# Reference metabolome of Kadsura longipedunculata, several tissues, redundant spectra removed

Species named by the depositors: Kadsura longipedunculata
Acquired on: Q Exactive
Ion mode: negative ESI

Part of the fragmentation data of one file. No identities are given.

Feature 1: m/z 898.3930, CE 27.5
strong (>30%): 129.0183 209.1182
medium (5-30%): 71.0128 71.0958 87.0079 93.0333 113.0227 191.0554 210.1219 227.1291 839.4139

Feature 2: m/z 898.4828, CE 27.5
strong (>30%): 71.0126 87.0074 115.0026 175.0242 277.2176
medium (5-30%): 73.0279 79.9562 80.9640 101.0238 116.0061 157.0138 171.1016 173.0452 176.0276 209.1183 225.0058 227.1284 255.2327 278.2203 397.1352 426.8763 500.9606

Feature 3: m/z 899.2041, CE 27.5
strong (>30%): 189.0185 217.0137 341.0664 447.0930 451.1033
medium (5-30%): 109.0284 123.0441 177.0185 190.0263 191.0342 219.0293 231.0294 255.0295 271.0247 300.0274 301.0344 302.0367 342.0702 448.0968 449.0976 452.1068
weak (<5%): 216.0059

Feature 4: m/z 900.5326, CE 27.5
strong (>30%): 80.9637 96.9592 96.9679 197.2399 277.2197 278.2209 324.8271 343.2361 540.8812 548.9313

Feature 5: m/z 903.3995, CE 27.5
strong (>30%): 209.1178 397.1354
medium (5-30%): 71.0126 89.0231 101.0237 210.1217 227.1283 379.1243 589.2532 607.2600 903.4015
weak (<5%): 83.0489 85.0284 113.0232 125.0237 163.1126 179.0552 235.0809 398.1378 415.1449 799.3755 835.3959

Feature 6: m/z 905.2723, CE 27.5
strong (>30%): 271.0248 300.0274 301.0346 463.0882
medium (5-30%): 151.0028 243.0294 255.0296 441.1786 464.0907
weak (<5%): 178.9980 272.0293 302.0387

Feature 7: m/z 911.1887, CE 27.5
strong (>30%): 271.0248 316.0223 317.0298 447.0934 463.0883
medium (5-30%): 139.0028 151.0028 165.9900 178.9978 255.0300 287.0199 299.0197 300.0274 301.0351 464.0916
weak (<5%): 109.9999 111.0077 166.9978 227.0346 243.0296 272.0297 448.0975

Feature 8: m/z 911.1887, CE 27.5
strong (>30%): 271.0247 300.0273 316.0222 317.0297 447.0931 463.0880
medium (5-30%): 139.0027 151.0027 165.9899 178.9979 243.0296 255.0296 287.0198 299.0196 301.0348 448.0967 464.0910
weak (<5%): 109.9998 166.9977 227.0345 270.0166 272.0296

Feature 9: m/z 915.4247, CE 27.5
strong (>30%): 271.0247 300.0274 463.0883
medium (5-30%): 243.0294 301.0342 464.0915
weak (<5%): 151.0030 226.0263 254.0217 255.0299 272.0294

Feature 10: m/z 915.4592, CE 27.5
strong (>30%): 129.0184 135.0290
medium (5-30%): 75.0075 85.0282 277.2174
weak (<5%): 71.0125 72.9918 87.0075 89.0233 93.0333 97.0283 115.0026 130.0217 173.0450 175.0240 209.1179

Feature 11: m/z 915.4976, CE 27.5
strong (>30%): 197.1179 277.2176 397.1354
medium (5-30%): 71.0126 85.0283 89.0233 101.0234 113.0234 125.0237 169.1228 191.0556 235.0817 379.1256 415.1461 577.2513 595.2612
weak (<5%): 73.0282 87.0078 161.0448 179.0554 198.1212 278.2206

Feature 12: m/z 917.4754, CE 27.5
strong (>30%): 197.1177 209.1177 309.2070 397.1349
medium (5-30%): 71.0126 83.0489 89.0232 101.0232 111.0805 113.0234 125.0233 210.1209 211.1332 227.1284 235.0819 291.1966 310.2104 415.1457
weak (<5%): 85.0283 87.0075 163.1119 169.1225

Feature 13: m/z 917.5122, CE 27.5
strong (>30%): 129.0183 209.1177 277.2172 397.1349
medium (5-30%): 71.0125 75.0075 85.0282 89.0232 101.0233 113.0235 125.0232 130.0217 135.0289 210.1208 227.1286 259.1544 278.2202 379.1248 415.1445
weak (<5%): 83.0489 87.0075 235.0826

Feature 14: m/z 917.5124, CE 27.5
strong (>30%): 129.0184 209.1178 277.2173 397.1348
medium (5-30%): 71.0125 75.0075 85.0283 87.0076 89.0232 101.0233 113.0232 125.0235 130.0216 135.0291 210.1215 227.1283 259.1550 278.2206 379.1258 415.1456
weak (<5%): 83.0489 398.1376

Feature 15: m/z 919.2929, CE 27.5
strong (>30%): 96.9589
medium (5-30%): 79.9561 152.0707 259.0129 757.2393 919.2925
weak (<5%): 80.9638 122.0601 138.9697 279.1143 528.1454

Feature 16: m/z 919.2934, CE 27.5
strong (>30%): 96.9590 919.2932
medium (5-30%): 79.9561 152.0709
weak (<5%): 120.0810 122.0602 279.1134 489.1894 528.1453

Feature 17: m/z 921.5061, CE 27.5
strong (>30%): 71.0126 101.0232 399.2385 417.2498 459.2608
medium (5-30%): 73.0282 83.0126 85.0284 89.0233 95.0129 96.9589 99.0078 101.0598 113.0232 119.0336 161.0449 191.0552 400.2441 418.2532 460.2638
weak (<5%): 255.1972 751.4910

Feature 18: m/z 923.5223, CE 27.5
strong (>30%): 209.1178 255.2327 397.1354
medium (5-30%): 71.0125 89.0233 101.0232 113.0235 125.0236 210.1216 227.1278 379.1255 415.1462 653.3750
weak (<5%): 73.0284 83.0489 85.0283 87.0075 119.0339 179.0552 235.0813 256.2358 398.1395

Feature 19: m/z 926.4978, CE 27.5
strong (>30%): 89.0232 102.0754 119.0995 177.9326 209.1171 244.7528 255.2332 427.6627 464.4582 647.2571 693.6979 718.2426 777.6962 827.3950

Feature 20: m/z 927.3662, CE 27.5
strong (>30%): 209.0814
medium (5-30%): 165.0913 210.0847 371.1345
weak (<5%): 81.0333 125.0234 125.0598

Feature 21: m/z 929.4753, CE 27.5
strong (>30%): 87.0076 115.0026 175.0240
medium (5-30%): 71.0126 209.1181 277.2170 761.4141
weak (<5%): 72.9920 75.0074 85.0282 176.0272 278.2211 762.4152 779.4246

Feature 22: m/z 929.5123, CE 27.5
strong (>30%): 211.1336 277.2174 397.1355
medium (5-30%): 71.0126 85.0283 89.0232 101.0234 113.0233 125.0235 183.1382 212.1376 379.1247 415.1457 591.2675
weak (<5%): 73.0281 87.0078 161.0449 173.0452 179.0558 235.0826 278.2203 609.2787

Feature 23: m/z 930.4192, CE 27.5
strong (>30%): 69.0805 96.9680 125.0234 209.1184 261.0406 358.1967 409.1223 493.3390

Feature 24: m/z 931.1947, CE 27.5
strong (>30%): 189.0186 217.0136 467.0981
medium (5-30%): 109.0284 125.0235 139.0394 177.0185 231.0294 271.0247 300.0274 301.0338 357.0613 463.0878 464.0912 465.0935 468.1018
weak (<5%): 161.0233 216.0060 219.0296 255.0299 302.0335 466.0965

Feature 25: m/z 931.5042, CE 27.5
strong (>30%): 209.1177 255.2329 397.1349 931.5026
medium (5-30%): 71.0126 89.0233 101.0232 125.0238 210.1213 211.1341 227.1288 235.0817 257.9611 277.2175 278.2222 379.1245 415.1449 589.2513 607.2555 635.3670 653.3757 845.4951

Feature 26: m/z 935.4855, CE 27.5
strong (>30%): 209.1178 327.2176 397.1354
medium (5-30%): 71.0125 85.0283 89.0232 96.9591 101.0232 171.1020 211.1335 227.1282 229.1442 291.1966 309.2065 328.2202 415.1452
weak (<5%): 113.0232 125.0234 235.0828 607.2584 707.3504 725.3549

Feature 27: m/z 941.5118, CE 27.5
strong (>30%): 80.9639 223.1335 277.2174 397.1350
medium (5-30%): 71.0126 79.9561 85.0283 87.0075 89.0231 94.9797 101.0233 113.0235 125.0235 195.1386 205.1228 224.1369 225.0069 235.0821 379.1243 415.1461 603.2648 621.2755

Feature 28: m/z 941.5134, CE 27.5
strong (>30%): 223.1337 277.2175 397.1352
medium (5-30%): 71.0126 80.9640 85.0284 87.0076 89.0232 101.0234 113.0235 125.0237 195.1385 205.1231 224.1373 225.0073 235.0825 278.2206 379.1245 415.1457 603.2656 621.2797
weak (<5%): 161.0450

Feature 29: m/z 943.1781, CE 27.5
strong (>30%): 316.0223 463.0882 479.0830
medium (5-30%): 255.0294 271.0247 287.0198 299.0196 300.0274 301.0341 317.0294 480.0861
weak (<5%): 110.0000 139.0028 151.0029 165.9901 166.9977 178.9980 227.0348 243.0297 270.0157 288.0260 464.0905

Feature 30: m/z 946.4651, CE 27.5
strong (>30%): 209.1179 277.2174 397.1358
medium (5-30%): 71.0127 87.0075 89.0232 101.0232 113.0230 125.0236 163.1121 175.0245 210.1214 225.1126 227.1285 235.0816 278.2206 379.1256 398.1378 415.1474 886.4825
weak (<5%): 85.0284 99.0075

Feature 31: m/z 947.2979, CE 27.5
strong (>30%): 119.0491 145.0285 147.0442 163.0392 211.0759 327.1077 637.1927
medium (5-30%): 71.0126 89.0232 93.0333 101.0232 113.0233 157.0133 161.0599 179.0552 205.0501 265.0695 265.0881 309.0769 739.2239 799.2450 947.2954

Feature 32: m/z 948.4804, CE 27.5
strong (>30%): 209.1177 210.1211 277.2177
medium (5-30%): 71.0126 87.0071 111.0438 122.9972 155.0907 181.0360 278.2186 375.8039 377.3860 684.7266 774.3802 809.9473

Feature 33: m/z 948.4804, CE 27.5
strong (>30%): 144.8937 209.1174 210.1212 277.2163 278.2213 637.3851

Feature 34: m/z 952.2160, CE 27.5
strong (>30%): 447.0934 504.1151
medium (5-30%): 109.0287 148.0158 151.0029 177.0187 178.9977 204.0297 255.0293 271.0246 300.0273 301.0352 316.0211 317.0298 340.0458 357.0489 358.0569 368.0984 394.0780 463.0886 486.1041 505.1180

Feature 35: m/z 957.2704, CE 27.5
strong (>30%): 96.9589 347.1168
medium (5-30%): 155.1069 205.1591 267.1601 348.1202
weak (<5%): 95.0490 139.0755

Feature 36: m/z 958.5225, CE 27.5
strong (>30%): 80.9639 710.3857
medium (5-30%): 78.9852 79.9560 94.9793 134.9750 148.1802 164.9860 176.0741 225.0065 387.8608 405.1181 547.0752 940.4409

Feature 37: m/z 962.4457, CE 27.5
strong (>30%): 76.9936 96.9584 125.0231 209.1188 289.0722 306.0756

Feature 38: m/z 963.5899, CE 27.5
strong (>30%): 255.2326 327.2176 397.1348
medium (5-30%): 71.0125 85.0282 89.0232 101.0233 113.0233 171.1018 211.1334 229.1440 309.2073 328.2207 415.1457 653.3773 707.3506
weak (<5%): 87.0075 97.0284 119.0342 125.0233 235.0819 291.1962

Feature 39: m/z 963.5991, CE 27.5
strong (>30%): 423.2540
medium (5-30%): 379.2643 424.2571 481.2961
weak (<5%): 363.2336 377.2500 380.2693 393.2449

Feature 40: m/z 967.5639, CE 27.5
strong (>30%): 197.1178 277.2173 309.2073 397.1354
medium (5-30%): 71.0126 85.0282 89.0232 101.0233 111.0805 113.0234 119.0340 125.0235 169.1226 179.0554 211.1337 235.0819 291.1971 310.2108 415.1461
weak (<5%): 87.0076 161.0447 398.1392

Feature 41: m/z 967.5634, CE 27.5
strong (>30%): 197.1177 277.2173 309.2072 397.1351
medium (5-30%): 71.0126 85.0283 87.0075 89.0232 101.0233 111.0804 113.0234 119.0339 125.0234 211.1333 235.0819 291.1968 310.2107 415.1457
weak (<5%): 169.1230 179.0555 278.2202 398.1383

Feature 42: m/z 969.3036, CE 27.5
strong (>30%): 300.0273 301.0347 447.0931
medium (5-30%): 151.0028 255.0298 271.0248 448.0963
weak (<5%): 121.0282 163.0025 178.9983 227.0346 243.0295 302.0399

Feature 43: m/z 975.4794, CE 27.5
strong (>30%): 88.9868
weak (<5%): 87.0075 88.0028 89.0232 209.1176

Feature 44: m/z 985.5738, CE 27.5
strong (>30%): 327.2177 397.1350
medium (5-30%): 71.0126 85.0282 89.0232 101.0233 113.0233 125.0234 171.1019 211.1333 229.1439 277.2172 309.2074 328.2206 415.1459
weak (<5%): 87.0075 97.0283 119.0339 179.0548 235.0818 398.1389 707.3504

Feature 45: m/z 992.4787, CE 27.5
strong (>30%): 992.4795
medium (5-30%): 72.0441 74.0234 88.9868 99.0553 141.0660 143.0456 185.0564 222.0956 240.1058 266.1211 277.2172 308.1325 948.4797
weak (<5%): 70.0285 96.9980 97.0395 110.0059 116.9273 123.0136 175.0241 974.4666

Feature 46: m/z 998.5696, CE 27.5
strong (>30%): 71.0964 78.0068 255.2900 359.8590 428.0887 538.1275 885.5872
